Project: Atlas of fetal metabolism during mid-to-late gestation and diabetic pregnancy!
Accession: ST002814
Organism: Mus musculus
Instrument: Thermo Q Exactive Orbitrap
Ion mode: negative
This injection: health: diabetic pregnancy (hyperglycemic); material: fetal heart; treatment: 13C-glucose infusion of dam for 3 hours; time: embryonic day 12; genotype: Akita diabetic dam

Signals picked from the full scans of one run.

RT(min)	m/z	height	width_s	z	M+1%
1.48	337.2041	3.4e5	19	-	-
1.48	722.5100	3.0e5	25	-	-
1.48	738.5050	2.8e5	25	-	-
1.48	485.0002	2.7e5	20	-	-
1.48	678.2935	2.7e5	19	-	-
1.48	510.2829	2.2e5	19	-	-
1.52	255.2318	3.5e8	19	1	17
1.52	283.2630	1.8e8	25	1	20
1.52	311.1673	2.8e7	19	1	18
1.52	265.1468	2.5e7	16	1	13
1.52	325.1827	2.5e7	22	1	20
1.52	297.1516	1.1e7	19	1	17
1.52	281.2477	6.5e6	22	1	20
1.52	293.1781	5.4e6	19	1	14
1.52	357.2994	5.4e6	28	1	25
1.52	321.1725	2.9e6	19	1	18
1.52	269.2477	2.5e6	22	1	19
1.52	279.2322	1.4e6	25	1	29
1.52	298.2373	1.3e6	19	1	21
1.52	308.2945	1.3e6	27	-	-
1.52	313.0773	9.8e5	19	1	26
1.52	818.5521	9.5e5	33	1	45
1.52	483.2735	9.2e5	25	1	42
1.52	280.3094	9.2e5	11	-	-
1.52	227.2342	7.1e5	16	-	-
1.52	239.2003	6.5e5	19	-	-
1.52	309.1725	5.5e5	22	-	-
1.52	256.1893	5.2e5	28	-	-
1.52	327.2315	5.0e5	19	-	-
1.52	401.3247	4.8e5	19	-	-
1.52	303.1983	4.7e5	22	-	-
1.52	227.1079	4.4e5	14	-	-
1.52	70.8158	4.1e5	25	-	-
1.52	270.2066	4.0e5	19	-	-
1.52	275.1673	4.0e5	17	-	-
1.52	816.5358	3.8e5	17	-	-
1.52	183.0096	3.8e5	19	-	-
1.52	421.2244	3.1e5	19	-	-
1.52	892.5665	3.0e5	25	-	-
1.52	373.1678	2.8e5	19	-	-
1.52	790.5222	2.8e5	25	-	-
1.52	309.1521	2.8e5	19	-	-
1.52	255.6129	2.7e5	19	-	-
1.52	397.2243	2.3e5	19	-	-
1.52	484.9911	2.3e5	19	-	-
1.52	463.1098	2.3e5	17	-	-
1.52	840.5356	2.3e5	31	-	-
1.52	337.1823	2.1e5	14	-	-
1.52	301.2374	2.1e5	14	-	-
1.57	227.2004	1.9e8	19	1	14
1.57	447.1323	1.3e7	19	1	18
1.57	449.1482	7.3e6	19	1	22
1.57	241.2160	3.4e6	19	1	15
1.57	342.2633	3.0e6	27	-	-
1.57	282.2790	2.8e6	30	1	17
1.57	297.2421	2.7e6	19	1	17
1.57	255.2767	2.4e6	28	1	16
1.57	269.2111	2.1e6	19	1	17
1.57	255.1899	2.0e6	16	1	17
1.57	213.1845	2.0e6	16	1	16
1.57	280.2138	1.9e6	22	1	21
1.57	384.3103	1.9e6	25	1	23
1.57	299.2579	1.6e6	19	1	21
1.57	329.2682	1.6e6	27	1	26
1.57	253.2164	1.4e6	19	1	15
1.57	400.3049	1.3e6	25	1	27
1.57	248.0789	1.3e6	19	2	35
1.57	401.2890	1.3e6	28	1	24
1.57	283.3154	1.1e6	28	1	20
1.57	283.2142	1.0e6	19	1	24
1.57	255.2429	9.7e5	28	-	-
1.57	336.3257	8.6e5	31	1	27
1.57	255.1765	7.7e5	14	-	-
1.57	326.2686	7.2e5	25	-	-
1.57	485.1702	6.3e5	22	-	-
1.57	613.5388	5.9e5	16	1	50
1.57	280.1999	5.7e5	19	-	-
1.57	585.5075	5.7e5	14	-	-
1.57	255.2909	5.4e5	14	-	-
1.57	280.1423	5.3e5	30	-	-
1.57	303.2318	5.2e5	22	-	-
1.57	508.4708	5.1e5	14	-	-
1.57	267.2317	5.0e5	19	-	-
1.57	223.0269	4.8e5	22	-	-
1.57	372.2738	4.7e5	22	-	-
1.57	255.1268	4.6e5	19	-	-
1.57	321.2090	4.6e5	19	-	-
1.57	536.5020	4.6e5	16	-	-
1.57	255.1958	4.5e5	25	-	-
1.57	255.2096	4.4e5	22	-	-
1.57	278.1986	4.3e5	28	-	-
1.57	283.1982	4.3e5	22	-	-
1.57	283.1905	4.1e5	22	-	-
1.57	381.2298	2.8e5	19	-	-
1.57	235.1325	2.4e5	17	-	-
1.57	371.1122	2.2e5	19	-	-
1.57	257.2114	2.1e5	14	-	-
1.61	280.2634	2.9e8	27	1	19
1.61	278.2478	6.8e7	25	1	19
1.61	199.1689	5.8e6	16	1	11
